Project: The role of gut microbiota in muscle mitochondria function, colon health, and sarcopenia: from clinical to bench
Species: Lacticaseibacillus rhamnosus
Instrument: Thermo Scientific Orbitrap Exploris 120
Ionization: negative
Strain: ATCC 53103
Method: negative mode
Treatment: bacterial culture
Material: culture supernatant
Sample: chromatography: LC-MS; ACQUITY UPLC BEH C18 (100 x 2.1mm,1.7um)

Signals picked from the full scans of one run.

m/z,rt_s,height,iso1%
879.4,226,8.3e4,-
652.3,226,6.8e4,-
370.1,226,5.8e4,-
865.4,226,5.1e4,-
374.1,227,5.6e5,-
200.1,227,4.9e5,-
543.2,227,2.2e5,-
1005.5,227,2.0e5,-
665.3,227,1.7e5,-
347.1,227,1.6e5,-
868.4,227,1.5e5,-
665.8,227,1.5e5,-
696.3,227,8.9e4,-
506.2,227,4.9e4,-
763.3,227,3.8e4,-
499.1,227,2.8e4,-
299.1,228,1.1e6,-
159.0,228,6.1e5,-
171.0,228,4.2e5,-
573.2,228,3.1e5,-
305.0,228,2.6e5,-
398.1,228,1.8e5,-
451.2,228,1.1e5,-
493.2,228,7.8e4,-
356.2,228,9.4e5,16
404.1,228,5.3e5,-
607.3,228,4.0e5,-
169.0,228,2.0e5,-
611.3,228,2.0e5,-
1062.5,228,1.7e5,-
450.7,228,1.7e5,-
97.0,228,1.1e5,-
496.2,228,9.9e4,-
563.2,228,9.9e4,-
269.2,228,9.7e4,-
633.3,228,8.6e4,-
572.2,228,7.5e4,-
699.3,228,6.6e4,-
708.3,228,6.1e4,-
302.1,229,5.7e5,-
606.8,229,5.4e5,31
212.1,229,5.1e5,-
85.0,229,4.6e5,-
161.0,230,1.4e6,-
163.0,230,1.3e6,-
156.0,230,1.2e6,-
296.1,230,1.0e6,-
618.3,230,5.5e5,26
335.1,230,5.2e5,-
284.1,230,3.5e5,-
765.4,230,2.1e5,-
270.1,230,1.8e5,-
497.3,230,1.6e5,-
140.0,230,1.5e5,-
513.2,230,1.2e5,-
328.1,230,1.2e5,-
781.4,230,7.0e4,-
486.2,230,7.9e5,-
802.3,230,6.3e5,45
402.2,230,6.3e5,-
744.3,230,5.1e5,46
173.1,230,4.8e5,-
970.4,230,4.5e5,44
222.1,230,3.4e5,-
621.8,230,2.7e5,-
716.3,230,2.6e5,-
428.2,230,2.5e5,-
429.2,230,2.1e5,-
577.2,230,1.8e5,-
372.2,230,1.5e5,-
861.9,230,1.3e5,-
284.3,230,1.0e5,-
491.3,230,9.7e4,-
442.2,231,1.4e6,33
288.1,231,1.2e6,-
248.1,231,1.1e6,24
359.2,231,1.0e6,13
246.1,231,7.8e5,-
712.3,231,7.1e5,33
600.3,231,6.7e5,-
165.0,231,6.5e5,-
556.2,231,6.4e5,20
206.0,231,6.3e5,-
273.1,231,5.8e5,-
465.2,231,5.7e5,-
323.1,231,5.6e5,-
383.1,231,5.4e5,-
253.1,231,4.5e5,-
234.1,231,4.4e5,25
481.1,231,4.2e5,-
560.2,231,3.9e5,51
448.2,231,3.9e5,-
412.2,231,3.6e5,-
403.1,231,3.5e5,-
230.1,231,3.4e5,-
324.1,231,3.2e5,-
454.2,231,2.4e5,35
277.1,231,2.3e5,-
570.3,231,2.2e5,-
537.2,231,2.0e5,-
495.2,231,2.0e5,-
855.4,231,1.9e5,-
835.4,231,1.8e5,48
272.1,231,1.7e5,-
396.1,231,1.5e5,-
861.4,231,1.4e5,-
555.2,231,1.4e5,-
298.1,231,1.3e5,-
576.2,231,1.3e5,-
567.2,231,1.1e5,-
436.2,231,1.1e5,-
500.2,231,1.1e5,-
196.1,231,1.1e5,-
381.1,231,9.7e4,-
498.2,231,9.5e4,-
197.0,231,8.2e4,-
657.3,231,8.1e4,-
671.8,231,7.6e4,-
286.1,232,1.4e6,-
362.1,232,1.3e6,-
433.2,232,1.3e6,20
321.1,232,1.3e6,11
152.1,232,1.2e6,-
190.1,232,1.2e6,-
168.0,232,1.1e6,-
250.1,232,1.1e6,19
224.1,232,1.0e6,-
487.2,232,9.8e5,-
345.1,232,8.5e5,-
204.1,232,7.7e5,-
387.1,232,6.1e5,-
364.1,232,6.1e5,16
634.8,232,6.0e5,40
205.0,232,5.8e5,-
260.1,232,5.0e5,-
389.2,232,4.9e5,33
203.1,232,4.6e5,-
264.1,232,4.3e5,-
464.2,232,4.2e5,-
635.3,232,4.2e5,-
374.2,232,4.1e5,-
478.2,232,4.1e5,-
354.1,232,3.8e5,-
331.1,232,3.7e5,-
814.9,232,3.6e5,39
278.1,232,3.5e5,-
337.1,232,3.1e5,-
508.2,232,3.1e5,-
313.1,232,2.9e5,-
535.2,232,2.8e5,53
241.1,232,2.7e5,-
429.2,232,2.6e5,-
819.4,232,2.5e5,65
353.1,232,2.5e5,-
469.2,232,2.4e5,-
549.2,232,2.4e5,-
233.1,232,2.2e5,-
399.1,232,2.1e5,-
565.2,232,2.1e5,-
185.1,232,2.1e5,-
645.3,232,1.9e5,-
559.3,232,1.9e5,-
207.1,232,1.9e5,-
632.3,232,1.7e5,-
446.2,232,1.7e5,-
397.1,232,1.7e5,-
349.1,232,1.7e5,-
330.1,232,1.6e5,-
456.2,232,1.5e5,-
544.3,232,1.5e5,-
344.1,232,1.5e5,-
311.1,232,1.5e5,-
730.3,232,1.4e5,-
532.2,232,1.3e5,-
741.3,232,1.3e5,-
522.2,232,1.3e5,-
439.2,232,1.2e5,-
606.3,232,1.0e5,-
539.2,232,1.0e5,-
574.3,232,9.8e4,-
728.3,232,9.6e4,-
307.1,232,8.7e4,-
351.1,232,8.2e4,-
473.1,232,1.3e6,-
193.0,232,1.2e6,-
218.1,232,1.2e6,14
244.1,232,1.0e6,-
416.2,232,1.0e6,11
375.1,232,9.4e5,-
405.2,232,6.2e5,-
320.1,232,5.4e5,-
289.1,232,5.0e5,-
314.1,232,4.4e5,-
479.2,232,3.7e5,-
815.4,232,3.7e5,-
458.2,232,3.4e5,-
318.1,232,3.1e5,-
615.3,232,2.5e5,-
457.0,232,1.8e5,-
504.2,232,1.5e5,-
